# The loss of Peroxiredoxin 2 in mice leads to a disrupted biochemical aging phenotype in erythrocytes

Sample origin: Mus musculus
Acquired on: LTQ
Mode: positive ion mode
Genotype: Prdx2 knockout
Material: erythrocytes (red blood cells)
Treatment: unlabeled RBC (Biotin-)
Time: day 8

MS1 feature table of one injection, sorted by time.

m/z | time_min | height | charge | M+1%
321.0 | 3.17 | 2.2e4 | - | -
329.1 | 3.17 | 2.1e4 | - | -
332.3 | 3.17 | 2.0e4 | - | -
326.2 | 3.17 | 1.3e4 | - | -
627.6 | 3.17 | 1.3e4 | - | -
277.0 | 3.18 | 4.6e4 | - | -
359.2 | 3.18 | 3.6e4 | - | -
255.1 | 3.18 | 2.3e4 | - | -
360.2 | 3.18 | 2.3e4 | - | -
446.8 | 3.18 | 2.2e4 | - | -
362.1 | 3.18 | 1.3e4 | - | -
252.1 | 3.18 | 1.3e4 | - | -
307.1 | 3.18 | 1.2e4 | - | -
319.0 | 3.18 | 3.7e4 | - | -
262.1 | 3.18 | 3.0e4 | - | -
302.1 | 3.18 | 2.1e4 | - | -
327.1 | 3.18 | 2.0e4 | - | -
347.4 | 3.18 | 1.8e4 | - | -
345.7 | 3.18 | 1.7e4 | - | -
317.2 | 3.18 | 1.7e4 | - | -
156.1 | 3.18 | 1.7e4 | - | -
355.2 | 3.18 | 1.5e4 | - | -
333.2 | 3.18 | 1.4e4 | - | -
470.7 | 3.18 | 1.1e4 | - | -
304.2 | 3.19 | 3.9e4 | - | -
248.1 | 3.19 | 2.1e4 | - | -
188.1 | 3.20 | 3.8e4 | - | -
138.2 | 3.20 | 3.5e4 | - | -
298.1 | 3.20 | 1.3e4 | - | -
297.1 | 3.20 | 1.2e4 | - | -
409.5 | 3.22 | 1.1e4 | - | -
460.2 | 3.23 | 1.8e4 | - | -
242.1 | 3.23 | 1.5e4 | - | -
275.2 | 3.23 | 1.2e4 | - | -
249.1 | 3.23 | 1.1e4 | - | -
172.2 | 3.23 | 5.7e4 | - | -
520.2 | 3.23 | 5.7e4 | 1 | 27
226.1 | 3.23 | 2.8e4 | - | -
408.9 | 3.23 | 1.6e4 | - | -
243.0 | 3.23 | 1.3e4 | - | -
534.2 | 3.24 | 5.4e4 | 1 | 23
411.8 | 3.25 | 3.0e4 | - | -
191.1 | 3.25 | 2.3e4 | - | -
259.2 | 3.25 | 1.3e4 | - | -
361.1 | 3.26 | 5.8e4 | 1 | 27
676.3 | 3.26 | 2.6e4 | 1 | 23
119.1 | 3.26 | 2.5e4 | - | -
330.0 | 3.27 | 2.5e4 | - | -
349.1 | 3.27 | 1.4e4 | - | -
295.2 | 3.27 | 1.4e4 | - | -
517.1 | 3.27 | 1.2e4 | 1 | 43
296.1 | 3.27 | 1.7e4 | - | -
222.1 | 3.28 | 1.9e4 | - | -
121.1 | 3.29 | 3.3e4 | - | -
155.1 | 3.30 | 2.3e4 | - | -
231.1 | 3.30 | 1.8e4 | - | -
315.1 | 3.31 | 1.3e4 | - | -
287.0 | 3.31 | 1.1e4 | - | -
316.1 | 3.32 | 1.2e4 | - | -
104.2 | 3.33 | 4.3e4 | - | -
245.1 | 3.33 | 2.1e4 | - | -
412.2 | 3.33 | 1.8e4 | - | -
564.3 | 3.33 | 3.9e4 | 1 | 30
129.1 | 3.34 | 4.5e4 | - | -
303.7 | 3.34 | 1.7e4 | - | -
578.3 | 3.35 | 3.5e4 | - | -
583.3 | 3.35 | 1.2e4 | 1 | 38
148.2 | 3.35 | 3.0e4 | - | -
409.9 | 3.35 | 1.5e4 | - | -
410.3 | 3.36 | 2.0e4 | - | -
208.1 | 3.38 | 3.0e4 | - | -
214.1 | 3.38 | 2.2e4 | - | -
419.2 | 3.38 | 1.1e4 | - | -
278.2 | 3.39 | 3.6e4 | - | -
211.0 | 3.40 | 3.9e4 | - | -
300.2 | 3.40 | 2.6e4 | - | -
341.2 | 3.41 | 1.6e4 | 1 | 22
149.0 | 3.42 | 6.9e4 | - | -
175.0 | 3.42 | 4.5e4 | - | -
192.0 | 3.43 | 5.1e4 | - | -
608.3 | 3.43 | 4.5e4 | 1 | 28
146.1 | 3.43 | 4.1e4 | - | -
378.0 | 3.43 | 3.9e4 | - | -
445.1 | 3.43 | 1.9e4 | - | -
379.0 | 3.43 | 1.9e4 | - | -
377.1 | 3.43 | 1.6e4 | - | -
383.2 | 3.43 | 1.1e4 | - | -
250.1 | 3.43 | 1.1e4 | - | -
622.3 | 3.44 | 2.7e4 | - | -
275.0 | 3.44 | 1.1e4 | - | -
392.1 | 3.44 | 1.1e4 | - | -
320.1 | 3.44 | 1.1e4 | - | -
159.1 | 3.45 | 3.1e4 | - | -
177.0 | 3.46 | 3.0e4 | - | -
162.1 | 3.46 | 2.0e4 | - | -
408.2 | 3.46 | 1.4e4 | - | -
274.1 | 3.46 | 1.2e4 | - | -
187.0 | 3.46 | 3.5e4 | - | -
157.1 | 3.46 | 3.3e4 | - | -
213.0 | 3.46 | 2.4e4 | - | -
326.3 | 3.46 | 1.2e4 | - | -
411.5 | 3.47 | 3.4e4 | - | -
160.2 | 3.47 | 2.2e4 | - | -
101.2 | 3.47 | 1.6e4 | - | -
128.2 | 3.48 | 1.9e4 | - | -
176.0 | 3.48 | 4.2e4 | - | -
233.3 | 3.49 | 3.2e4 | - | -
116.2 | 3.49 | 3.0e4 | - | -
232.0 | 3.50 | 1.9e4 | - | -
117.1 | 3.50 | 1.3e4 | - | -
469.8 | 3.50 | 1.2e4 | - | -
238.1 | 3.50 | 1.1e4 | - | -
178.1 | 3.51 | 3.0e4 | - | -
141.2 | 3.51 | 2.0e4 | - | -
335.2 | 3.51 | 3.2e4 | - | -
652.3 | 3.51 | 2.5e4 | - | -
426.0 | 3.51 | 1.3e4 | - | -
337.8 | 3.51 | 1.2e4 | - | -
342.2 | 3.52 | 2.9e4 | - | -
666.3 | 3.52 | 1.4e4 | 1 | 29
409.1 | 3.52 | 1.3e4 | - | -
344.5 | 3.52 | 1.3e4 | - | -
260.0 | 3.53 | 1.3e4 | - | -
297.2 | 3.54 | 2.9e4 | - | -
298.0 | 3.54 | 2.8e4 | - | -
389.3 | 3.54 | 1.6e4 | - | -
393.2 | 3.54 | 1.4e4 | - | -
290.1 | 3.54 | 1.3e4 | - | -
283.1 | 3.54 | 1.9e4 | - | -
583.6 | 3.54 | 1.9e4 | - | -
413.2 | 3.54 | 1.9e4 | - | -
296.4 | 3.54 | 1.3e4 | - | -
291.1 | 3.54 | 1.3e4 | - | -
384.9 | 3.55 | 4.7e4 | - | -
241.0 | 3.55 | 4.4e4 | - | -
449.8 | 3.55 | 3.0e4 | - | -
251.1 | 3.55 | 2.9e4 | - | -
602.8 | 3.55 | 2.8e4 | - | -
612.8 | 3.55 | 2.8e4 | - | -
599.9 | 3.55 | 2.3e4 | - | -
600.9 | 3.55 | 2.1e4 | - | -
460.3 | 3.55 | 1.9e4 | - | -
604.9 | 3.55 | 1.9e4 | - | -
608.8 | 3.55 | 1.6e4 | - | -
456.8 | 3.55 | 1.5e4 | - | -
315.1 | 3.56 | 6.8e4 | - | -
596.9 | 3.56 | 5.0e4 | - | -
424.2 | 3.56 | 4.9e4 | - | -
448.7 | 3.56 | 4.8e4 | - | -
597.9 | 3.56 | 4.4e4 | - | -
314.2 | 3.56 | 4.3e4 | - | -
426.2 | 3.56 | 4.1e4 | - | -
316.0 | 3.56 | 4.0e4 | - | -
598.9 | 3.56 | 3.4e4 | - | -
414.6 | 3.56 | 3.2e4 | - | -
416.2 | 3.56 | 3.0e4 | - | -
427.2 | 3.56 | 2.8e4 | - | -
309.7 | 3.56 | 2.4e4 | - | -
336.9 | 3.56 | 1.9e4 | - | -
609.8 | 3.56 | 1.9e4 | - | -
419.1 | 3.56 | 1.9e4 | - | -
564.4 | 3.56 | 1.5e4 | 1 | 41
363.7 | 3.56 | 1.5e4 | - | -
453.9 | 3.56 | 1.4e4 | - | -
454.9 | 3.56 | 1.4e4 | - | -
308.1 | 3.56 | 1.3e4 | - | -
405.0 | 3.56 | 1.2e4 | - | -
579.0 | 3.56 | 7.4e4 | - | -
375.4 | 3.56 | 5.9e4 | - | -
425.2 | 3.56 | 5.7e4 | - | -
415.1 | 3.56 | 5.0e4 | - | -
450.9 | 3.56 | 3.5e4 | 1 | 23
353.8 | 3.56 | 2.3e4 | - | -
428.1 | 3.56 | 2.3e4 | - | -
760.7 | 3.56 | 2.0e4 | - | -
422.2 | 3.56 | 1.7e4 | - | -
758.9 | 3.56 | 1.4e4 | - | -
432.0 | 3.56 | 1.4e4 | - | -
420.2 | 3.56 | 1.3e4 | - | -
616.1 | 3.56 | 1.2e4 | - | -
398.0 | 3.56 | 1.1e4 | - | -
423.2 | 3.57 | 6.6e4 | - | -
219.1 | 3.57 | 3.6e4 | - | -
430.6 | 3.57 | 1.6e4 | - | -
611.6 | 3.57 | 1.6e4 | - | -
321.2 | 3.57 | 1.4e4 | - | -
518.0 | 3.57 | 1.3e4 | - | -
365.1 | 3.57 | 1.1e4 | - | -
605.8 | 3.57 | 1.1e4 | - | -
464.0 | 3.57 | 4.2e4 | 1 | 27
289.1 | 3.57 | 3.4e4 | - | -
429.8 | 3.57 | 3.0e4 | - | -
578.0 | 3.57 | 2.8e4 | - | -
295.9 | 3.57 | 2.3e4 | - | -
443.9 | 3.57 | 2.1e4 | - | -
414.1 | 3.57 | 1.8e4 | - | -
399.1 | 3.57 | 1.5e4 | - | -
401.2 | 3.57 | 1.1e4 | - | -
134.2 | 3.58 | 7.1e4 | - | -
329.6 | 3.58 | 3.2e4 | - | -
296.9 | 3.58 | 3.1e4 | - | -
311.9 | 3.58 | 3.0e4 | - | -
140.2 | 3.58 | 2.1e4 | - | -
265.1 | 3.58 | 1.7e4 | - | -
429.2 | 3.58 | 1.2e4 | - | -
357.2 | 3.59 | 6.6e4 | 1 | 10
212.1 | 3.59 | 5.0e4 | - | -
311.0 | 3.59 | 2.4e4 | - | -
696.3 | 3.59 | 2.0e4 | - | -
148.1 | 3.59 | 1.8e4 | - | -
364.2 | 3.60 | 2.9e4 | - | -
288.0 | 3.60 | 1.6e4 | - | -
392.1 | 3.60 | 1.6e4 | - | -
270.2 | 3.60 | 1.2e4 | - | -
271.1 | 3.60 | 2.5e4 | - | -
327.2 | 3.62 | 4.8e4 | 1 | 28
305.2 | 3.62 | 4.7e4 | - | -
329.3 | 3.62 | 1.8e4 | - | -
478.1 | 3.62 | 1.2e4 | - | -
343.2 | 3.62 | 3.6e4 | 1 | 32
138.2 | 3.63 | 1.7e4 | - | -
190.0 | 3.64 | 7.0e4 | - | -
408.7 | 3.64 | 1.4e4 | - | -
275.9 | 3.64 | 1.2e4 | - | -
378.1 | 3.65 | 3.1e4 | - | -
377.1 | 3.65 | 1.3e4 | - | -
362.3 | 3.65 | 1.1e4 | - | -
379.2 | 3.66 | 5.0e4 | 1 | 20
463.9 | 3.66 | 4.7e4 | 1 | 20
811.0 | 3.66 | 1.7e4 | - | -
370.6 | 3.66 | 1.5e4 | - | -
382.0 | 3.66 | 1.2e4 | - | -
287.1 | 3.66 | 1.2e4 | - | -
386.2 | 3.66 | 3.1e4 | - | -
410.0 | 3.66 | 1.7e4 | - | -
336.4 | 3.66 | 1.1e4 | - | -
162.1 | 3.67 | 2.4e4 | - | -
145.1 | 3.67 | 2.2e4 | - | -
389.2 | 3.67 | 1.4e4 | 1 | 32
310.1 | 3.68 | 1.2e4 | - | -
193.1 | 3.69 | 2.5e4 | - | -
323.5 | 3.69 | 1.8e4 | - | -
295.1 | 3.69 | 1.6e4 | - | -
263.1 | 3.69 | 1.2e4 | - | -
123.1 | 3.70 | 4.1e4 | - | -
121.1 | 3.70 | 2.7e4 | - | -
360.1 | 3.70 | 1.3e4 | - | -
277.0 | 3.70 | 1.1e4 | - | -
286.2 | 3.71 | 1.8e4 | - | -
319.0 | 3.71 | 2.1e4 | - | -
401.3 | 3.72 | 4.9e4 | 1 | 17
176.0 | 3.72 | 3.8e4 | - | -
805.3 | 3.72 | 1.3e4 | - | -
249.1 | 3.72 | 1.1e4 | - | -
408.4 | 3.73 | 3.8e4 | - | -
148.3 | 3.73 | 2.6e4 | - | -
303.4 | 3.73 | 1.2e4 | - | -
296.3 | 3.73 | 1.2e4 | - | -
253.1 | 3.73 | 1.1e4 | - | -
410.5 | 3.73 | 2.4e4 | - | -
345.2 | 3.73 | 1.9e4 | - | -
346.0 | 3.73 | 1.5e4 | - | -
393.1 | 3.73 | 1.2e4 | - | -
143.1 | 3.76 | 3.4e4 | - | -
427.0 | 3.76 | 1.2e4 | - | -
240.0 | 3.77 | 4.1e4 | - | -
321.1 | 3.77 | 3.7e4 | 1 | 34
415.0 | 3.77 | 1.7e4 | - | -
412.6 | 3.77 | 1.6e4 | - | -
306.9 | 3.77 | 1.2e4 | - | -
423.3 | 3.78 | 6.3e4 | 1 | 11
312.9 | 3.78 | 5.1e4 | 1 | 32
210.0 | 3.78 | 4.7e4 | - | -
411.9 | 3.78 | 3.0e4 | - | -
299.9 | 3.78 | 2.4e4 | - | -
414.6 | 3.78 | 1.9e4 | - | -
311.9 | 3.78 | 1.8e4 | - | -
409.0 | 3.78 | 1.8e4 | - | -
413.4 | 3.78 | 1.4e4 | - | -
310.4 | 3.78 | 1.3e4 | - | -
266.0 | 3.78 | 1.2e4 | - | -
326.4 | 3.78 | 1.1e4 | - | -
357.3 | 3.78 | 1.1e4 | - | -
415.9 | 3.78 | 1.1e4 | - | -
340.1 | 3.78 | 1.1e4 | - | -
299.0 | 3.79 | 4.7e4 | - | -
430.1 | 3.79 | 3.9e4 | - | -
298.0 | 3.79 | 2.5e4 | - | -
410.1 | 3.79 | 2.5e4 | - | -
289.9 | 3.79 | 2.0e4 | - | -
315.0 | 3.79 | 2.0e4 | - | -
293.9 | 3.79 | 1.8e4 | - | -
281.1 | 3.79 | 1.7e4 | - | -
291.9 | 3.79 | 1.7e4 | - | -
282.1 | 3.79 | 1.6e4 | - | -
291.1 | 3.79 | 1.3e4 | - | -
407.1 | 3.79 | 1.1e4 | - | -
411.5 | 3.80 | 4.2e4 | - | -
297.1 | 3.80 | 2.7e4 | - | -
284.1 | 3.80 | 1.6e4 | - | -
101.2 | 3.80 | 6.7e4 | - | -
163.1 | 3.81 | 5.5e4 | - | -
383.2 | 3.81 | 3.6e4 | - | -
362.2 | 3.81 | 2.2e4 | 1 | 36
119.1 | 3.81 | 2.1e4 | - | -
345.2 | 3.81 | 2.1e4 | - | -
346.2 | 3.81 | 2.0e4 | - | -
376.0 | 3.82 | 7.0e4 | - | -
127.2 | 3.82 | 5.8e4 | - | -
361.2 | 3.82 | 4.5e4 | - | -
259.1 | 3.82 | 3.7e4 | - | -
360.2 | 3.82 | 3.2e4 | - | -
384.2 | 3.82 | 2.4e4 | 1 | 38
382.2 | 3.82 | 2.0e4 | - | -
359.2 | 3.82 | 1.5e4 | - | -
125.1 | 3.82 | 1.4e4 | - | -
374.2 | 3.82 | 1.3e4 | - | -
319.0 | 3.82 | 2.5e4 | - | -
268.1 | 3.82 | 2.2e4 | - | -
320.0 | 3.82 | 1.1e4 | - | -
422.3 | 3.83 | 1.2e4 | - | -
452.3 | 3.84 | 2.6e4 | - | -
392.0 | 3.84 | 2.0e4 | - | -
448.0 | 3.84 | 1.5e4 | - | -
393.1 | 3.84 | 1.4e4 | - | -
436.9 | 3.84 | 1.4e4 | - | -
375.2 | 3.84 | 1.3e4 | - | -
453.1 | 3.84 | 1.3e4 | - | -
260.0 | 3.87 | 1.9e4 | - | -
410.3 | 3.87 | 3.3e4 | - | -
425.5 | 3.87 | 1.5e4 | - | -
812.1 | 3.87 | 1.2e4 | - | -
411.7 | 3.88 | 4.0e4 | - | -
719.6 | 3.88 | 2.4e4 | 1 | 24
718.8 | 3.88 | 1.9e4 | 1 | 37
293.1 | 3.88 | 1.5e4 | - | -
467.2 | 3.89 | 3.7e4 | - | -
178.1 | 3.89 | 3.4e4 | - | -
468.1 | 3.89 | 2.2e4 | - | -
228.1 | 3.89 | 3.1e4 | - | -
233.2 | 3.89 | 2.9e4 | - | -
474.4 | 3.89 | 2.2e4 | - | -
252.1 | 3.89 | 1.5e4 | - | -
308.0 | 3.89 | 1.4e4 | - | -
126.2 | 3.89 | 1.3e4 | - | -
120.1 | 3.89 | 1.1e4 | - | -
160.2 | 3.90 | 2.6e4 | - | -
865.8 | 3.90 | 2.1e4 | - | -
811.2 | 3.90 | 1.2e4 | - | -
131.2 | 3.91 | 2.0e4 | - | -
336.2 | 3.91 | 1.2e4 | - | -
409.1 | 3.91 | 1.8e4 | - | -
307.1 | 3.91 | 1.4e4 | - | -
383.2 | 3.91 | 1.2e4 | - | -
242.1 | 3.92 | 2.5e4 | - | -
146.1 | 3.92 | 1.9e4 | - | -
305.1 | 3.92 | 1.6e4 | - | -
333.1 | 3.92 | 1.1e4 | - | -
189.0 | 3.93 | 4.6e4 | - | -
489.3 | 3.93 | 4.3e4 | 1 | 45
264.0 | 3.93 | 1.6e4 | - | -
412.8 | 3.93 | 1.5e4 | - | -
336.8 | 3.94 | 1.5e4 | - | -
394.4 | 3.94 | 6.3e4 | - | -
115.2 | 3.94 | 1.8e4 | - | -
496.3 | 3.94 | 1.3e4 | 1 | 44
321.0 | 3.95 | 6.3e4 | - | -
326.1 | 3.95 | 2.2e4 | - | -
318.2 | 3.95 | 7.0e4 | - | -
229.2 | 3.95 | 6.5e4 | - | -
303.1 | 3.95 | 5.9e4 | - | -
325.2 | 3.95 | 5.3e4 | - | -
273.1 | 3.95 | 5.3e4 | - | -
310.1 | 3.95 | 3.2e4 | 1 | 33
811.0 | 3.95 | 3.2e4 | - | -
304.1 | 3.95 | 3.1e4 | - | -
322.0 | 3.95 | 2.8e4 | - | -
329.9 | 3.95 | 2.5e4 | - | -
359.2 | 3.95 | 2.2e4 | - | -
326.3 | 3.95 | 2.2e4 | - | -
300.1 | 3.95 | 2.1e4 | - | -
412.1 | 3.95 | 2.1e4 | - | -
401.1 | 3.95 | 2.1e4 | - | -
132.2 | 3.95 | 2.1e4 | - | -
257.1 | 3.95 | 1.9e4 | - | -
261.2 | 3.95 | 1.6e4 | - | -
413.2 | 3.95 | 1.6e4 | - | -
602.6 | 3.95 | 1.4e4 | - | -
603.9 | 3.95 | 1.3e4 | - | -
433.2 | 3.95 | 1.3e4 | - | -
387.4 | 3.95 | 1.3e4 | - | -
495.3 | 3.95 | 1.3e4 | - | -
826.1 | 3.95 | 1.2e4 | - | -
386.4 | 3.95 | 1.2e4 | - | -
402.2 | 3.95 | 1.2e4 | - | -
523.9 | 3.95 | 1.1e4 | - | -
620.3 | 3.95 | 1.1e4 | - | -
323.2 | 3.96 | 1.8e4 | - | -
218.0 | 3.97 | 5.2e4 | - | -
227.1 | 3.97 | 3.9e4 | - | -
